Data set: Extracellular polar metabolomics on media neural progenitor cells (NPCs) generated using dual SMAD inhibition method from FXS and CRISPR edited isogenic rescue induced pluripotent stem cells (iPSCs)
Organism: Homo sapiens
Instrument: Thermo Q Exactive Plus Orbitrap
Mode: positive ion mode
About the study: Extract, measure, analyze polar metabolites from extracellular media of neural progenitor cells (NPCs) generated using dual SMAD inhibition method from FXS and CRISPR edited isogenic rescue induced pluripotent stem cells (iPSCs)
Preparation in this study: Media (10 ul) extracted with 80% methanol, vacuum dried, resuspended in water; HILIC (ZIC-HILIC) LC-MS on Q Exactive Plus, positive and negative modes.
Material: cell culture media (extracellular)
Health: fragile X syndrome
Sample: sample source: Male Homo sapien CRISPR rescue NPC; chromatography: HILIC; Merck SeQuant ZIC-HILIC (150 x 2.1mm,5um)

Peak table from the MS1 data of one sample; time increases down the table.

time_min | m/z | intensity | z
4.71 | 112.095 | 7.0e4 | -
4.71 | 117.066 | 6.3e4 | -
4.73 | 214.064 | 2.4e5 | -
4.73 | 118.082 | 1.3e5 | -
4.73 | 275.075 | 1.2e5 | -
4.73 | 128.090 | 9.6e4 | -
4.73 | 198.149 | 8.3e4 | -
4.73 | 213.160 | 7.5e4 | -
4.73 | 181.108 | 6.5e4 | -
4.73 | 238.118 | 5.9e4 | -
4.75 | 154.097 | 1.8e5 | -
4.75 | 195.088 | 1.3e5 | -
4.75 | 229.118 | 1.1e5 | -
4.75 | 187.144 | 9.8e4 | -
4.75 | 227.102 | 8.9e4 | -
4.75 | 167.076 | 8.9e4 | -
4.75 | 225.123 | 7.5e4 | -
4.78 | 269.107 | 3.9e5 | -
4.78 | 298.114 | 2.9e5 | -
4.78 | 158.081 | 2.7e5 | -
4.78 | 120.090 | 2.1e5 | -
4.78 | 280.121 | 2.1e5 | -
4.78 | 116.107 | 1.9e5 | -
4.78 | 152.082 | 1.7e5 | -
4.78 | 148.076 | 1.7e5 | -
4.78 | 182.081 | 1.5e5 | -
4.78 | 162.102 | 1.5e5 | -
4.78 | 212.104 | 1.3e5 | -
4.78 | 397.110 | 1.2e5 | -
4.78 | 194.129 | 1.2e5 | -
4.78 | 215.102 | 1.2e5 | -
4.78 | 320.096 | 1.1e5 | -
4.78 | 261.087 | 1.1e5 | -
4.78 | 249.144 | 6.6e4 | -
4.80 | 150.077 | 3.3e5 | -
4.80 | 154.086 | 1.5e5 | -
4.80 | 546.487 | 1.4e5 | -
4.80 | 188.068 | 1.4e5 | -
4.80 | 191.081 | 1.3e5 | -
4.80 | 161.071 | 6.9e4 | -
4.82 | 167.083 | 3.3e5 | -
4.82 | 244.063 | 3.0e5 | -
4.82 | 350.120 | 3.0e5 | -
4.82 | 268.133 | 2.3e5 | -
4.82 | 369.111 | 2.2e5 | -
4.82 | 102.047 | 1.9e5 | -
4.82 | 93.070 | 1.8e5 | -
4.82 | 119.073 | 1.7e5 | -
4.82 | 216.084 | 1.4e5 | -
4.82 | 345.086 | 1.2e5 | -
4.82 | 136.076 | 1.1e5 | -
4.85 | 105.070 | 4.5e5 | -
4.85 | 207.113 | 2.7e5 | -
4.85 | 251.054 | 2.2e5 | -
4.85 | 140.070 | 1.6e5 | -
4.85 | 77.039 | 1.6e5 | -
4.85 | 518.213 | 1.5e5 | -
4.85 | 265.111 | 1.4e5 | -
4.85 | 148.116 | 1.4e5 | -
4.85 | 118.091 | 1.3e5 | -
4.85 | 200.184 | 1.2e5 | -
4.85 | 261.121 | 1.1e5 | -
4.85 | 421.137 | 9.8e4 | -
4.85 | 163.111 | 8.1e4 | -
4.87 | 192.102 | 2.0e5 | -
4.87 | 200.058 | 1.3e5 | -
4.87 | 175.119 | 1.2e5 | -
4.87 | 120.039 | 1.1e5 | -
4.87 | 120.066 | 1.1e5 | -
4.87 | 445.164 | 8.6e4 | -
4.87 | 245.059 | 8.5e4 | -
4.87 | 126.091 | 8.1e4 | -
4.90 | 274.107 | 3.2e5 | -
4.90 | 230.117 | 2.3e5 | -
4.90 | 98.060 | 1.3e5 | -
4.90 | 228.101 | 1.2e5 | -
4.90 | 208.108 | 1.2e5 | -
4.90 | 245.149 | 1.0e5 | -
4.90 | 228.123 | 8.4e4 | -
4.90 | 128.107 | 6.8e4 | -
4.92 | 109.076 | 3.1e5 | -
4.92 | 111.055 | 3.0e5 | -
4.92 | 181.097 | 2.2e5 | -
4.92 | 122.096 | 2.0e5 | -
4.92 | 316.189 | 1.2e5 | -
4.92 | 180.102 | 1.0e5 | -
4.92 | 105.074 | 9.9e4 | -
4.92 | 277.028 | 9.2e4 | -
4.92 | 269.100 | 9.1e4 | -
4.92 | 103.123 | 8.3e4 | -
4.92 | 122.060 | 7.1e4 | -
4.92 | 134.060 | 6.2e4 | -
4.94 | 151.086 | 2.1e5 | -
4.94 | 333.168 | 1.1e5 | -
4.94 | 270.108 | 1.0e5 | -
4.94 | 177.066 | 8.5e4 | -
4.94 | 200.237 | 7.7e4 | -
4.94 | 205.064 | 5.8e4 | -
4.97 | 118.082 | 1.5e5 | -
4.97 | 156.077 | 1.1e5 | -
